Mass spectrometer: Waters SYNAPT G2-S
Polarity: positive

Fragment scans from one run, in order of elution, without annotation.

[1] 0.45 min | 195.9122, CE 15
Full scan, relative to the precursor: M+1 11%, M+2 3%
70.9419 0.319
84.9372 0.455
120.9505 0.327
121.1263 0.255
123.0912 0.418
130.8967 0.636
136.9240 0.436
138.9518 0.746
149.9091 0.527
150.9156 0.473
153.8758 0.273
162.9659 1.000
177.9195 0.527
180.0228 0.964

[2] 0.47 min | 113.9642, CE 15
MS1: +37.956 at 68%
70.0666 0.505
86.0594 0.542
99.3848 1.000

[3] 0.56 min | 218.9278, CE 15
64.9730 0.576
118.9399 0.475
123.9099 0.254
128.0578 0.458
132.1294 0.237
133.9128 0.322
136.1557 0.254
141.9200 0.610
142.9120 0.288
143.9213 0.456
155.1577 0.316
162.0717 0.661
179.9100 0.390
179.9721 0.503
179.9773 0.446
179.9952 0.441
180.9465 0.441
189.0650 1.000
189.8653 0.254
189.9432 0.796
196.8918 0.339
204.8341 0.237
216.0809 0.475

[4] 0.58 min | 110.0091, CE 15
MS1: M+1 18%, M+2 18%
56.9327 0.302
57.9270 0.283
82.9493 1.000
85.9231 0.378

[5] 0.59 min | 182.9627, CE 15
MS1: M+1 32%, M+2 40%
106.8784 0.907
118.9644 0.488
131.9950 0.535
138.0143 1.000
140.9387 0.372
154.0239 0.954
176.1094 0.535

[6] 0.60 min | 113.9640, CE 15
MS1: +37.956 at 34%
57.3135 0.555
72.9373 1.000
96.0076 0.741

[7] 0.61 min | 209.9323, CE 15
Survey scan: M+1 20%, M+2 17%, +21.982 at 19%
125.9067 0.099
132.9041 0.643
133.9035 0.305
133.9139 0.219
134.9009 0.159
136.9903 0.185
138.9595 0.245
142.9031 0.179
146.0930 0.139
149.9064 1.000
150.9181 0.285
151.9587 0.219
152.9193 0.152
158.9432 0.152
160.9204 0.132
168.1128 0.113
168.9175 0.338
169.9084 0.099
172.8834 0.185
175.9727 0.252
177.9417 0.099
188.9132 0.099
190.8949 0.139
191.9051 0.146
191.9373 0.258
196.9580 0.351
204.8237 0.099

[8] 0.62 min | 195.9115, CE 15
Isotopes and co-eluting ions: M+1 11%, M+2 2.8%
110.0698 0.679
118.9641 1.000
125.8947 0.679
130.9070 0.714
136.0240 0.643

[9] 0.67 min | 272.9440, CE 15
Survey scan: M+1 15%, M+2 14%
77.9463 1.000
90.9767 0.667
92.1036 0.312
95.0600 0.646
96.9208 0.410
144.9478 0.312
150.1956 0.375

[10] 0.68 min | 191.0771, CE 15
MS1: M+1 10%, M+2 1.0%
77.1276 0.511
84.0800 0.422
105.0697 1.000
191.0771 0.755

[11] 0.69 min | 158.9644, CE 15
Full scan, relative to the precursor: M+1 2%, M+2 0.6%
82.2857 1.000

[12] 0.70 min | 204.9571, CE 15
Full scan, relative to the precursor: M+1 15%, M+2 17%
90.9789 0.174
186.9134 1.000

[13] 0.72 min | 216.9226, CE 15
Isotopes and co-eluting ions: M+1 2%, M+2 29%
54.9023 0.721
55.9532 0.487
58.9395 0.513
60.0330 0.409
73.9986 0.574
78.9862 0.565
83.9703 0.426
84.9860 0.539
85.8910 1.000
86.9415 0.591
88.0727 0.461
89.9224 0.443
95.8580 0.461
96.0347 0.409
97.0671 0.409
101.0217 0.783
105.1259 0.513
115.0200 0.504
118.0659 0.409
118.9127 0.487
126.8841 0.426
132.0003 0.539
135.9472 0.530
139.1539 0.452
146.9936 0.565
149.1115 0.452
150.9023 0.426
160.0013 0.565
166.8902 0.878
169.9171 0.409
173.9853 0.452
190.9714 0.522
202.8200 0.435
206.0372 0.504
207.9724 0.861
208.0435 0.426

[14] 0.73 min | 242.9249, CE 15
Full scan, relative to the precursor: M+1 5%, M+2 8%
111.0661 0.223
127.1158 0.650
184.9104 0.175
185.9617 0.388
186.9130 0.961
187.8736 0.223
191.0017 0.223
200.9080 0.359
203.0515 1.000
238.1586 0.175

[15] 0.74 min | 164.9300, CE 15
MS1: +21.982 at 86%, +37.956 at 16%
64.9270 0.923
91.0534 0.539
125.0733 0.923
151.0473 0.615
159.0254 1.000

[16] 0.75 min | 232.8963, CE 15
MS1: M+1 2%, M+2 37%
82.0625 1.000
95.0983 0.442
110.9506 0.755
113.0170 0.489
141.9918 0.511
169.0522 0.578
194.1458 0.467

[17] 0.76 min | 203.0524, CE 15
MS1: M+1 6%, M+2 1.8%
67.0556 0.259
101.0171 0.422
101.1054 0.207
117.0772 0.185
126.0522 0.132
145.0651 0.141
156.0626 0.185
203.0500 1.000

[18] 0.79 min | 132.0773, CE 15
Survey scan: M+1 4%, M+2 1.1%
57.5215 0.960
115.7647 0.640
117.6246 1.000

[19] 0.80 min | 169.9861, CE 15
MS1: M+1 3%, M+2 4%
93.0570 0.665
105.0117 1.000
165.7256 0.516

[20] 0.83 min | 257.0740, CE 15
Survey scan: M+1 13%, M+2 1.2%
67.0436 0.254
80.9746 0.522
81.0442 1.000
84.0817 0.491
104.1080 0.305
107.0601 0.339
108.0820 0.763
111.0548 0.271
130.0886 0.302
132.0779 0.644
135.0889 0.288
154.9399 0.712
157.0592 0.254
201.0087 0.475
209.1102 0.813
220.9135 0.559

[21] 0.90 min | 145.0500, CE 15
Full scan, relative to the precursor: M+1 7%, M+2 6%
78.0419 1.000

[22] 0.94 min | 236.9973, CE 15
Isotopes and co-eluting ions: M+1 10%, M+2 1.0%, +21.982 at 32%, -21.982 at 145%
91.9555 0.285
100.9904 0.414
113.9626 1.000
120.9521 0.500
132.9035 0.604
133.9740 0.345
134.8954 0.431
136.8934 0.672
136.9367 0.516
138.8888 0.879
138.9655 0.362
151.8941 0.396
156.9026 0.362
169.9045 0.259
171.0180 0.328
175.9367 0.241
179.9178 0.724
191.0923 0.448
196.8735 0.724
197.9220 0.328
220.8855 0.259

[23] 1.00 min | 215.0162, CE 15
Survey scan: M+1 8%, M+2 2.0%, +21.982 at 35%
62.0877 0.142
84.0808 0.159
84.9357 0.211
94.9565 0.195
94.9962 0.177
102.9325 0.257
110.1075 0.186
111.0225 0.354
115.9526 0.425
118.9222 1.000
122.1628 0.903
124.0483 0.186
126.9979 0.159
131.8922 0.354
136.9303 0.524
136.9335 0.206
138.8753 0.319
138.8926 0.372
139.1710 0.310
141.0374 0.159
153.8609 0.442
154.9001 0.186
155.8795 0.168
157.1626 0.257
158.9154 0.273
166.0073 0.124
169.9331 0.124
175.1366 0.239
178.8346 0.124
178.9289 0.372
187.7932 0.142
187.8306 0.327
191.0375 0.283
193.9356 0.150
203.1842 0.186
211.1078 0.221

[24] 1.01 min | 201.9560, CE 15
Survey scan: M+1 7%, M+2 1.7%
85.0287 0.438
85.0322 0.351
85.0687 0.271
89.9411 0.237
100.9944 0.695
102.9428 1.000
111.0071 0.339
112.9550 0.729
113.0069 0.424
115.0825 0.458
116.9522 0.424
120.9521 0.458
124.9896 0.491
125.8938 0.288
136.9343 0.441
139.1861 0.559
144.1037 0.271
153.1742 0.271
186.1150 0.390

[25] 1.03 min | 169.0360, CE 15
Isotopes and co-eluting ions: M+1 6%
72.9356 0.539
89.9411 0.269
93.0572 0.461
100.9549 0.327
101.9372 0.423
102.9259 0.357
110.9730 0.500
113.9608 0.289
114.0931 0.500
114.9471 0.539
126.0327 0.539
130.9796 0.481
131.9662 0.346
141.0408 1.000
149.9773 0.500
152.0034 0.502
152.0073 0.616
169.0374 0.577

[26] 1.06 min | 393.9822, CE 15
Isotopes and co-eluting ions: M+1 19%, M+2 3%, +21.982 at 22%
53.0716 0.345
54.9038 0.337
72.9363 0.418
75.8775 0.281
101.9768 0.540
113.9422 0.857
113.9772 0.506
114.9513 0.266
114.9790 0.402
127.9586 0.321
129.9722 0.289
131.9516 0.667
143.9890 0.297
145.9341 0.345
145.9669 0.922
156.9679 0.257
160.9303 0.434
173.9567 0.301
173.9620 1.000
186.9680 0.466
201.9593 0.731
209.8326 0.273
216.2307 0.434
217.0716 0.410
224.8319 0.426
239.7567 0.554
268.8108 0.362
304.7463 0.313
309.0770 0.313
310.0858 0.354
320.8766 0.345
325.2647 0.362
325.3178 0.281
346.9486 0.265
352.9666 0.305
360.1738 0.305

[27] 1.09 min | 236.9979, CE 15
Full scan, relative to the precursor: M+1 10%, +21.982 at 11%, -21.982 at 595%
55.9353 0.520
56.9649 0.610
70.9935 0.280
94.9450 0.336
97.9529 0.288
100.0220 0.440
111.8890 0.525
111.9455 0.373
116.9358 0.386
118.9247 0.542
118.9415 0.282
120.9554 0.424
121.0230 0.271
126.0482 0.780
132.9794 0.763
132.9888 0.303
136.8932 0.950
138.8900 0.439
151.0394 0.339
152.9071 0.322
154.9022 0.242
154.9070 0.569
164.9826 0.542
172.8947 0.305
172.9126 1.000
176.8565 0.254
177.9246 0.322
178.8642 0.254
179.9144 0.949
197.9247 0.695
199.9173 0.475
231.0401 0.813
234.8445 0.356

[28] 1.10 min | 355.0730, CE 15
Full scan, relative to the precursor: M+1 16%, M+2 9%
84.9639 0.793
85.0401 0.396
100.0237 0.483
124.9921 0.483
131.0746 0.414
136.9343 0.360
138.9364 0.566
141.9397 0.655
143.0430 0.414
146.9507 0.689
163.0567 0.741
173.0240 0.413
178.8710 0.362
179.0273 0.845
179.0706 0.448
179.9256 0.586
188.9503 0.552
190.8508 0.517
198.8802 0.516
208.0309 0.517
210.8750 0.362
216.9460 0.759
218.8236 0.414
225.0848 0.586
225.9841 0.535
235.0222 0.862
235.9984 0.448
236.8553 0.535
250.9574 0.448
270.9062 0.741
277.9275 0.689
298.7889 0.638
328.8184 0.689
334.7992 1.000
341.2000 0.569
343.2377 0.431

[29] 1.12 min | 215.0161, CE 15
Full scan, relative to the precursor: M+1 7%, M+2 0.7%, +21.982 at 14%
59.0401 0.302
59.9412 0.238
60.0032 0.651
72.9365 0.458
77.1021 0.413
78.0747 0.508
97.0133 0.254
97.8955 0.302
100.1142 0.238
100.9927 0.651
111.1521 0.444
116.9298 0.778
118.9215 0.905
120.9256 0.364
127.8524 0.297
130.0939 0.302
131.8796 0.262
133.9596 0.381
136.8913 0.380
136.8955 0.397
136.9317 0.635
152.8047 0.444
152.8389 0.413
153.0872 0.428
156.9004 0.333
160.0200 0.254
171.8473 0.286
174.8284 0.349
174.9651 0.333
177.0111 0.810
177.9166 0.508
180.9672 0.508
184.0079 0.571
188.8872 0.348
188.9502 0.349
197.1028 1.000

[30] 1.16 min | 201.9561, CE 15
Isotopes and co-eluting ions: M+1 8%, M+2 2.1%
121.9564 0.548
126.9729 0.532
127.8894 0.511
130.9805 0.319
132.9057 0.335
139.9269 1.000
141.8808 0.553
144.8647 0.362
145.9711 0.421
151.0339 0.424
158.1282 0.447
160.0754 0.617
161.9348 0.702
182.8539 0.745

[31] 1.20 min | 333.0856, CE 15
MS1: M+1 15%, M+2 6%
67.0432 0.536
76.9337 0.428
83.9666 0.254
84.0448 1.000
88.9974 0.287
101.0153 0.359
101.0181 0.959
103.0145 0.196
124.9900 0.208
126.9517 0.231
129.9739 0.423
130.0487 0.208
130.9035 0.197
132.9667 0.287
136.0384 0.265
154.9665 0.293
155.9489 0.327
157.9008 0.225
178.9164 0.192
201.9558 0.469
203.9366 0.293
209.1064 0.282
211.0729 0.675
213.0344 0.293
231.0364 0.395
231.8607 0.192
232.0647 0.333
235.9480 0.225
238.1774 0.299
245.9066 0.271
252.7967 0.259
257.0480 0.214
258.9670 0.445
269.0114 0.423
286.7886 0.304
289.8838 0.203

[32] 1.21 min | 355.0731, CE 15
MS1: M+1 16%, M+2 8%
74.0068 0.338
93.0375 0.311
113.9644 0.487
136.8806 0.392
150.9157 0.635
150.9272 0.541
154.9716 0.622
155.0033 0.459
164.8938 0.351
172.8648 0.635
174.0547 0.446
177.0351 0.811
182.9130 0.392
185.1333 0.324
187.8359 0.351
190.0725 0.351
190.8765 0.581
191.0441 0.378
191.8605 0.527
204.9796 0.351
206.8599 0.406
208.8282 0.358
218.8235 0.500
222.9558 0.595
227.0453 0.838
227.8804 0.351
235.0090 0.365
236.8922 0.364
241.8968 0.378
245.9106 0.351
257.8478 0.406
259.7827 0.338
297.8240 0.689
315.6889 0.554
332.7726 1.000
351.9477 0.459

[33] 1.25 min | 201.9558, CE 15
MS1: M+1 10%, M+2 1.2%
60.9538 0.456
68.0658 0.526
69.0631 0.246
72.9399 0.439
74.9031 0.509
80.8980 0.685
80.9983 0.471
102.0886 0.263
103.1388 1.000
103.9240 0.333
110.9431 0.421
110.9731 0.562
120.9577 0.614
122.0155 0.246
122.1531 0.246
128.9221 0.823
131.0231 0.298
140.9504 0.665
147.9380 0.702
159.1347 0.439
167.0846 0.401
169.9843 0.421
173.1580 0.263
176.0539 0.333
179.8369 0.456
195.9392 0.474
200.0532 0.295

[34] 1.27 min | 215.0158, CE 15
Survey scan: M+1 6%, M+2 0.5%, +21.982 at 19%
88.9128 0.225
90.9473 0.211
110.9763 1.000
113.9396 0.324
118.9211 0.662
124.0048 0.268
129.1681 0.296
131.0638 0.225
132.9050 0.282
133.0886 0.239
133.9087 0.761
139.8856 0.211
153.0046 0.591
156.8974 0.394
156.9774 0.578
189.0235 0.211

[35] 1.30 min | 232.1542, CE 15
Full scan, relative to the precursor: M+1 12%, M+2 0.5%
81.9511 0.174
85.0315 0.860
98.9636 0.123
99.9619 0.123
111.9466 0.246
114.1461 0.140
114.9608 0.167
126.9486 0.149
130.8973 0.202
130.9107 0.307
131.9458 0.132
132.9056 0.158
133.8306 0.123
133.8964 0.123
134.8920 0.544
136.1452 0.140
136.9342 0.246
139.0344 0.246
144.0891 0.140
149.9105 0.193
150.9123 1.000
152.9024 0.140
153.0672 0.377
169.1666 0.184
170.9146 0.333
193.9227 0.132
193.9322 0.140
224.8336 0.193
232.1544 0.149

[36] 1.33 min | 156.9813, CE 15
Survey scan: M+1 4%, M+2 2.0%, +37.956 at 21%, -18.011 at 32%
55.0180 0.292
57.9425 0.311
58.9195 0.366
72.9366 0.625
82.0422 0.702
87.0682 0.562
91.0565 0.333
97.0628 0.729
97.9542 0.537
99.8887 1.000
106.9877 0.312
112.1133 0.644
115.0569 0.542
116.0559 0.415
119.9984 0.333
122.1060 0.896
133.9868 0.333
134.9026 0.479
136.9753 0.438
143.0710 0.417
144.9563 0.458
150.0096 0.542

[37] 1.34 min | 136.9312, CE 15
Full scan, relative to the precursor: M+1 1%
75.9534 0.660
94.9642 0.468
98.9609 0.660
104.1087 0.338
111.9211 0.873
118.8966 1.000

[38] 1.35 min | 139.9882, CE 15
79.5357 1.000
98.9590 0.891

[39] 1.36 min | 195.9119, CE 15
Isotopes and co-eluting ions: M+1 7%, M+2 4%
71.9509 0.151
95.0643 0.203
110.9751 0.235
111.1183 0.235
118.9193 1.000
120.9521 0.163
131.9501 0.235
136.9323 0.510
137.0473 0.194
138.8880 0.265
138.9634 0.143

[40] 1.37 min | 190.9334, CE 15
74.0983 0.292
110.9753 0.202
112.0090 0.315
117.0611 0.457
128.0514 0.196
129.9041 0.161
132.9056 0.446
134.8938 1.000
145.1017 0.261
152.9022 0.239
175.9218 0.250
